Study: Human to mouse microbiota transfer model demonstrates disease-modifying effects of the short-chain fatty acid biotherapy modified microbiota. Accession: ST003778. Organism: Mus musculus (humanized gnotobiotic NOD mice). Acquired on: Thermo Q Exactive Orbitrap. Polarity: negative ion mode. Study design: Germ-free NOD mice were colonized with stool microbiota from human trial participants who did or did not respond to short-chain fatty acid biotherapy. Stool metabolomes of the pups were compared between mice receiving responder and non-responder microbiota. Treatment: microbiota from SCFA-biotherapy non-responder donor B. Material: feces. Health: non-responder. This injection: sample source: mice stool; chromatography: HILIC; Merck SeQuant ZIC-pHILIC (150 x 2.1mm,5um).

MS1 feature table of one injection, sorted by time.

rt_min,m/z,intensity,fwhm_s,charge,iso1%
6.76,94.980,1.5e6,11,-,-
6.77,202.072,2.9e5,62,-,-
6.85,193.015,3.1e5,9,-,-
6.90,253.023,3.4e5,38,-,-
6.90,91.022,2.9e5,7,-,-
6.91,94.980,1.6e6,23,-,-
6.91,108.996,4.4e5,74,-,-
6.93,166.957,3.0e5,79,-,-
6.96,122.967,3.6e5,81,-,-
6.96,188.939,3.1e5,68,-,-
7.02,111.009,2.8e5,36,-,-
7.22,106.041,1.4e6,4,-,-
7.23,135.971,1.9e6,34,-,-
7.25,94.980,1.6e6,13,-,-
7.25,349.002,7.1e5,29,-,-
7.28,187.025,3.8e5,40,-,-
7.31,568.302,9.1e5,26,-,-
7.36,485.327,8.3e5,34,-,-
7.36,228.205,3.0e5,30,-,-
7.36,569.302,2.8e5,17,-,-
7.37,567.299,2.8e6,24,-,-
7.37,284.267,4.1e5,26,-,-
7.39,203.129,2.6e5,13,-,-
7.40,221.155,2.9e5,37,-,-
7.43,293.176,2.7e6,51,1,22
7.43,227.201,1.7e6,49,-,-
7.45,143.108,6.7e5,34,-,-
7.45,531.299,6.1e5,27,-,-
7.45,248.092,5.2e5,5,-,-
7.45,199.170,4.4e5,35,-,-
7.45,177.092,2.9e5,21,-,-
7.46,409.059,4.0e5,22,-,-
7.46,145.051,3.4e5,9,-,-
7.46,123.056,3.3e5,17,-,-
7.46,353.032,2.7e5,18,-,-
7.46,488.309,2.6e5,10,-,-
7.48,911.502,6.4e5,11,-,-
7.48,494.696,5.5e5,7,-,-
7.48,331.623,4.8e5,12,-,-
7.48,330.203,4.1e5,8,-,-
7.48,298.635,4.1e5,12,-,-
7.48,345.097,3.9e5,5,-,-
7.48,589.303,3.8e5,6,-,-
7.48,410.289,3.8e5,5,-,-
7.48,406.268,3.7e5,8,-,-
7.48,379.012,2.8e5,8,-,-
7.49,186.063,2.8e6,5,2,23
7.49,273.171,1.6e6,6,-,-
7.49,611.256,1.3e6,7,1,44
7.49,204.091,1.2e6,6,-,-
7.49,204.008,8.8e5,5,-,-
7.49,471.241,7.2e5,5,-,-
7.49,210.628,6.1e5,5,-,-
7.49,327.135,6.0e5,5,-,-
7.49,264.138,5.1e5,6,-,-
7.49,387.156,4.8e5,4,-,-
7.49,295.155,4.6e5,6,-,-
7.49,430.226,4.5e5,6,-,-
7.49,253.108,4.3e5,5,-,-
7.49,332.128,4.0e5,6,-,-
7.49,515.121,4.0e5,18,-,-
7.49,130.931,3.9e5,7,-,-
7.49,275.131,3.7e5,8,-,-
7.51,116.934,2.2e6,9,-,-
7.51,941.511,1.6e6,17,1,62
7.51,235.619,1.1e6,6,-,-
7.51,409.023,9.0e5,6,-,-
7.51,300.192,8.9e5,5,-,-
7.51,166.059,8.4e5,4,-,-
7.51,157.087,7.4e5,9,-,-
7.51,214.610,7.1e5,5,-,-
7.51,373.132,6.9e5,5,-,-
7.51,112.985,6.6e5,28,-,-
7.51,499.306,6.5e5,26,-,-
7.51,261.135,6.5e5,4,-,-
7.51,396.196,6.2e5,5,-,-
7.51,238.044,5.1e5,15,-,-
7.51,431.252,5.1e5,6,-,-
7.51,127.076,5.0e5,5,-,-
7.51,425.290,4.5e5,5,-,-
7.51,411.238,4.3e5,4,-,-
7.51,393.166,4.0e5,6,-,-
7.51,129.092,4.0e5,7,-,-
7.51,341.196,3.9e5,5,-,-
7.51,91.022,3.9e5,5,-,-
7.51,390.168,3.5e5,4,-,-
7.52,297.146,1.1e6,5,-,-
7.52,257.649,8.3e5,7,-,-
7.52,269.103,6.5e5,5,-,-
7.52,565.322,4.6e5,5,-,-
7.52,170.976,4.2e5,5,-,-
7.52,305.067,4.0e5,5,-,-
7.52,486.330,3.6e5,21,-,-
7.54,123.902,1.8e6,11,-,-
7.54,487.306,1.0e6,12,-,-
7.54,274.003,9.6e5,4,-,-
7.54,291.646,7.4e5,27,-,-
7.54,353.172,6.8e5,6,-,-
7.54,263.070,5.0e5,6,-,-
7.55,154.087,8.2e5,8,-,-
7.57,237.124,2.6e6,11,-,-
7.58,289.039,2.9e6,9,-,-
7.58,235.028,2.3e6,10,-,-
7.58,503.337,1.9e6,11,-,-
7.58,230.103,1.7e6,8,-,-
7.58,277.122,1.7e6,3,-,-
7.58,361.092,1.5e6,6,-,-
7.58,242.067,1.5e6,12,-,-
7.58,319.129,1.4e6,12,-,-
7.60,677.496,2.9e6,8,1,41
7.60,283.062,2.8e6,7,-,-
7.60,376.104,2.4e6,8,-,-
7.60,186.114,2.2e6,8,-,-
7.60,164.048,2.0e6,4,-,-
7.60,389.124,2.0e6,8,-,-
7.60,175.061,1.9e6,10,-,-
7.60,157.051,1.8e6,11,-,-
7.60,349.092,1.6e6,5,-,-
7.60,265.072,1.3e6,9,-,-
7.60,189.077,1.2e6,10,-,-
7.60,215.103,1.2e6,9,-,-
7.60,278.067,1.1e6,9,-,-
7.61,308.114,2.8e6,6,-,-
7.61,379.102,2.8e6,5,-,-
7.61,289.129,2.8e6,5,-,-
7.61,151.058,2.7e6,7,-,-
7.61,493.162,2.6e6,5,-,-
7.61,248.057,2.6e6,5,-,-
7.61,222.077,2.6e6,5,-,-
7.61,340.140,2.5e6,5,-,-
7.61,320.078,2.5e6,9,-,-
7.61,167.035,2.5e6,6,-,-
7.61,357.119,2.5e6,5,-,-
7.61,396.130,2.4e6,5,-,-
7.61,299.126,2.4e6,5,-,-
7.61,357.214,2.4e6,5,-,-
7.61,354.119,2.3e6,9,-,-
7.61,275.104,2.2e6,8,-,-
7.61,233.093,2.1e6,6,-,-
7.61,366.119,2.1e6,7,-,-
7.61,649.344,2.1e6,5,-,-
7.61,153.056,2.1e6,5,-,-
7.61,263.129,2.1e6,9,-,-
7.61,260.114,2.0e6,10,-,-
7.61,280.119,2.0e6,7,-,-
7.61,247.082,2.0e6,12,-,-
7.61,137.024,1.9e6,8,-,-
7.61,348.108,1.9e6,8,-,-
7.61,368.134,1.8e6,6,-,-
7.61,250.108,1.8e6,7,-,-
7.61,200.056,1.8e6,7,-,-
7.61,541.172,1.8e6,12,-,-
7.61,168.067,1.8e6,7,-,-
7.61,345.135,1.8e6,7,-,-
7.61,367.212,1.7e6,8,-,-
7.61,266.067,1.7e6,9,-,-
7.61,162.056,1.7e6,5,-,-
7.61,276.087,1.7e6,6,-,-
7.61,123.045,1.7e6,10,-,-
7.61,203.083,1.6e6,6,-,-
7.61,241.119,1.6e6,6,-,-
7.61,209.082,1.6e6,8,-,-
7.61,361.129,1.6e6,7,-,-
7.61,170.082,1.6e6,9,-,-
7.61,284.078,1.5e6,8,-,-
7.61,212.093,1.5e6,10,-,-
7.61,223.109,1.4e6,8,-,-
7.61,340.103,1.4e6,13,-,-
7.61,320.114,1.4e6,11,-,-
7.61,354.065,1.4e6,13,-,-
7.61,119.017,1.4e6,6,-,-
7.61,497.180,1.3e6,6,-,-
7.61,301.092,1.3e6,10,-,-
7.61,255.123,1.3e6,6,-,-
7.61,237.077,1.3e6,9,-,-
7.61,87.009,1.3e6,15,-,-
7.61,284.112,1.2e6,7,-,-
7.61,207.067,1.2e6,13,-,-
7.61,221.093,1.1e6,9,-,-
7.63,243.089,2.9e6,8,-,-
7.63,115.040,2.9e6,5,-,-
7.63,421.259,2.9e6,6,-,-
7.63,159.030,2.8e6,8,-,-
7.63,280.082,2.8e6,6,-,-
7.63,393.193,2.7e6,5,-,-
7.63,139.040,2.7e6,9,-,-
7.63,210.126,2.7e6,6,-,-
7.63,313.093,2.7e6,8,-,-
7.63,327.217,2.7e6,5,-,-
7.63,265.119,2.6e6,8,-,-
7.63,213.077,2.6e6,9,-,-
7.63,278.103,2.6e6,7,-,-
7.63,359.207,2.6e6,6,-,-
7.63,235.108,2.6e6,6,-,-
7.63,371.098,2.6e6,6,-,-
7.63,127.040,2.6e6,6,-,-
7.63,238.072,2.5e6,9,-,-
7.63,135.045,2.4e6,7,-,-
7.63,394.114,2.3e6,8,-,-
7.63,266.103,2.2e6,5,-,-
7.63,421.161,2.2e6,8,-,-
7.63,352.104,2.2e6,8,-,-
7.63,154.062,2.2e6,6,-,-
7.63,547.277,2.2e6,5,-,-
7.63,208.061,2.1e6,6,-,-
7.63,322.094,2.1e6,7,-,-
7.63,215.140,2.1e6,5,-,-
7.63,304.084,2.1e6,6,-,-
7.63,345.098,2.0e6,9,-,-
7.63,296.114,2.0e6,9,-,-
7.63,306.098,2.0e6,8,-,-
7.63,349.140,1.9e6,6,-,-
7.63,379.249,1.9e6,7,-,-
7.63,350.124,1.8e6,5,-,-
7.63,210.088,1.8e6,6,-,-
7.63,154.051,1.8e6,6,-,-
7.63,427.233,1.8e6,5,-,-
7.63,364.104,1.8e6,9,-,-
7.63,155.035,1.8e6,10,-,-
7.63,261.088,1.8e6,8,-,-
7.63,383.098,1.7e6,7,-,-
7.63,292.083,1.7e6,9,-,-
7.63,151.051,1.7e6,5,-,-
7.63,394.086,1.7e6,8,-,-
7.63,254.066,1.7e6,7,-,-
7.63,347.114,1.7e6,5,-,-
7.63,467.194,1.7e6,8,-,-
7.63,309.098,1.7e6,6,-,-
7.63,385.113,1.7e6,11,-,-
7.63,482.253,1.6e6,4,-,-
7.63,266.127,1.6e6,8,-,-
7.63,183.066,1.6e6,9,-,-
7.63,315.052,1.6e6,7,-,-
7.63,273.098,1.6e6,5,-,-
7.63,309.062,1.6e6,7,-,-
7.63,197.093,1.6e6,10,-,-
7.63,373.112,1.6e6,7,-,-
7.63,279.135,1.6e6,8,-,-
7.63,246.099,1.6e6,7,-,-
7.63,236.092,1.6e6,11,-,-
7.63,365.087,1.5e6,9,-,-
7.63,265.144,1.5e6,7,-,-
7.63,262.072,1.5e6,9,-,-
7.63,315.072,1.5e6,11,-,-
7.63,297.061,1.4e6,12,-,-
7.63,327.071,1.4e6,8,-,-
7.63,339.072,1.4e6,9,-,-
7.63,171.066,1.4e6,9,-,-
7.63,216.078,1.4e6,7,-,-
7.63,235.062,1.3e6,9,-,-
7.63,227.046,1.3e6,5,-,-
7.63,335.077,1.2e6,8,-,-
7.63,247.119,1.2e6,15,-,-
7.63,141.056,1.2e6,12,-,-
7.63,434.146,1.2e6,5,-,-
7.63,288.055,1.1e6,7,-,-
7.64,355.103,2.8e6,11,-,-
7.64,281.067,2.7e6,9,-,-
7.64,198.077,2.7e6,9,-,-
7.64,327.099,2.7e6,5,-,-
7.64,299.077,2.7e6,8,-,-
7.64,337.091,2.6e6,8,-,-
7.64,169.051,2.5e6,10,-,-
7.64,233.067,2.5e6,13,-,-
7.64,204.033,2.5e6,10,-,-
7.64,194.078,2.5e6,8,-,-
7.64,236.057,2.3e6,8,-,-
7.64,128.017,2.3e6,5,-,-
7.64,246.077,2.2e6,11,-,-
7.64,256.083,2.1e6,11,-,-
7.64,441.146,2.0e6,5,-,-
7.64,554.282,2.0e6,7,-,-
7.64,272.161,1.9e6,7,-,-
7.64,289.166,1.9e6,10,-,-
7.64,259.130,1.8e6,9,-,-
7.64,255.087,1.8e6,8,-,-
7.64,275.078,1.8e6,12,-,-
7.64,539.249,1.7e6,5,-,-
7.64,365.135,1.6e6,9,-,-
7.64,232.061,1.6e6,6,-,-
7.64,477.198,1.4e6,7,-,-
7.64,120.012,1.4e6,5,-,-
7.64,288.156,1.4e6,42,-,-
7.64,183.030,1.4e6,16,-,-
7.64,363.178,1.4e6,9,-,-
7.64,399.166,1.3e6,5,-,-
7.64,207.086,1.3e6,8,-,-
7.64,310.129,1.1e6,14,-,-
7.64,189.031,1.0e6,8,-,-
7.66,161.082,2.8e6,9,-,-
7.66,186.023,2.7e6,9,-,-
7.66,244.083,2.5e6,9,-,-
7.66,225.041,2.4e6,7,-,-
7.66,210.041,2.1e6,9,-,-
7.66,303.073,2.0e6,11,-,-
7.66,302.172,2.0e6,8,-,-
7.66,320.135,2.0e6,10,-,-
7.66,182.046,2.0e6,8,-,-
7.66,351.039,1.9e6,11,-,-
7.66,101.024,1.8e6,7,-,-
7.66,281.114,1.6e6,9,-,-
7.66,235.082,1.5e6,10,-,-
7.66,183.077,1.4e6,6,-,-
7.66,300.108,1.3e6,10,-,-
7.66,179.054,1.3e6,6,-,-
7.66,297.098,1.3e6,10,-,-
7.66,317.087,1.2e6,13,-,-
7.66,200.093,1.1e6,13,-,-
7.67,277.071,2.1e6,15,-,-
7.67,222.089,2.1e6,20,-,-
7.67,179.002,1.9e6,8,-,-
7.67,194.046,1.6e6,11,-,-
7.67,362.089,1.2e6,11,-,-
7.67,261.113,1.1e6,9,-,-
7.67,338.089,8.5e5,6,-,-
7.69,349.023,2.7e6,9,-,-
7.69,138.056,2.5e6,15,-,-
7.69,171.030,2.0e6,15,-,-
7.69,145.051,1.1e6,23,-,-
7.69,306.157,9.9e5,5,-,-
7.71,150.056,2.5e6,11,-,-
7.71,609.145,1.9e6,35,-,-
7.71,144.066,1.5e6,16,-,-
7.71,244.615,9.7e5,8,-,-
7.71,375.107,6.9e5,5,-,-
7.71,364.162,6.4e5,15,-,-
7.72,549.237,1.2e6,10,-,-
7.72,178.026,9.4e5,6,-,-
7.72,282.110,6.5e5,15,-,-
7.72,214.108,6.3e5,7,-,-
7.72,414.140,5.9e5,12,-,-
7.74,332.044,1.5e6,11,-,-
7.74,579.134,1.1e6,13,-,-
7.75,289.064,1.5e6,15,-,-
7.75,393.188,8.4e5,66,-,-
7.75,168.012,4.7e5,5,-,-
7.77,134.061,6.4e5,11,-,-
7.77,329.135,5.8e5,23,-,-
7.78,387.129,6.2e5,14,-,-
7.78,241.108,5.1e5,38,-,-
7.78,381.191,5.0e5,12,-,-
7.78,303.060,4.2e5,6,-,-
7.80,350.088,2.8e6,22,1,21
7.80,205.071,2.6e6,18,-,-
7.80,190.018,9.7e5,21,-,-
7.80,257.079,4.3e5,14,-,-
7.81,249.088,1.7e6,13,-,-
7.81,256.094,1.2e6,15,-,-
7.81,137.035,6.9e5,13,-,-
7.81,140.035,5.6e5,11,-,-
7.81,157.992,4.5e5,5,-,-
7.81,580.137,4.4e5,5,-,-
7.81,272.113,4.0e5,7,-,-
7.81,364.103,3.2e5,5,-,-
7.81,348.109,3.1e5,11,-,-
7.83,287.056,9.9e5,22,-,-
7.83,207.077,8.5e5,13,-,-
7.83,349.151,7.0e5,15,-,-
7.83,459.129,6.7e5,9,-,-
7.83,234.088,4.7e5,16,-,-
7.83,292.118,3.8e5,9,-,-
7.83,226.018,3.7e5,11,-,-
7.83,430.135,3.4e5,7,-,-
7.84,181.069,7.9e5,17,-,-
7.84,491.124,5.1e5,14,-,-
7.86,164.071,1.1e6,13,-,-
7.86,363.145,6.9e5,14,-,-
7.86,165.037,6.9e5,8,-,-
7.86,165.031,6.5e5,8,-,-
7.86,218.067,4.4e5,5,-,-
7.86,251.077,2.8e5,13,-,-
7.87,129.056,1.7e6,14,-,-
7.87,373.112,4.0e5,6,-,-
7.87,219.089,3.9e5,10,-,-
7.87,398.144,3.7e5,15,-,-
7.87,304.103,3.1e5,8,-,-
7.87,168.078,3.1e5,5,-,-
7.89,251.103,2.4e6,30,-,-
7.89,211.072,1.2e6,28,-,-
7.89,125.900,9.6e5,153,-,-
7.89,189.056,8.2e5,15,-,-
7.89,203.035,6.5e5,12,-,-
7.89,187.038,6.0e5,10,-,-
7.89,315.108,5.9e5,18,-,-
7.89,451.328,5.9e5,135,-,-
7.89,228.033,5.3e5,22,-,-
7.89,201.077,4.5e5,90,-,-
7.89,321.028,4.0e5,13,-,-
7.89,229.090,3.9e5,20,-,-
7.89,111.045,3.7e5,23,-,-
7.89,427.173,3.4e5,8,-,-
7.89,149.046,3.3e5,5,-,-
7.90,361.129,1.6e6,20,1,29
7.90,274.093,1.1e6,27,-,-
7.90,363.120,5.5e5,19,-,-
7.90,453.101,5.1e5,19,-,-
7.90,135.031,3.8e5,7,-,-
7.90,178.051,3.4e5,12,-,-
7.90,359.147,2.7e5,14,-,-
7.92,210.088,1.1e6,25,-,-
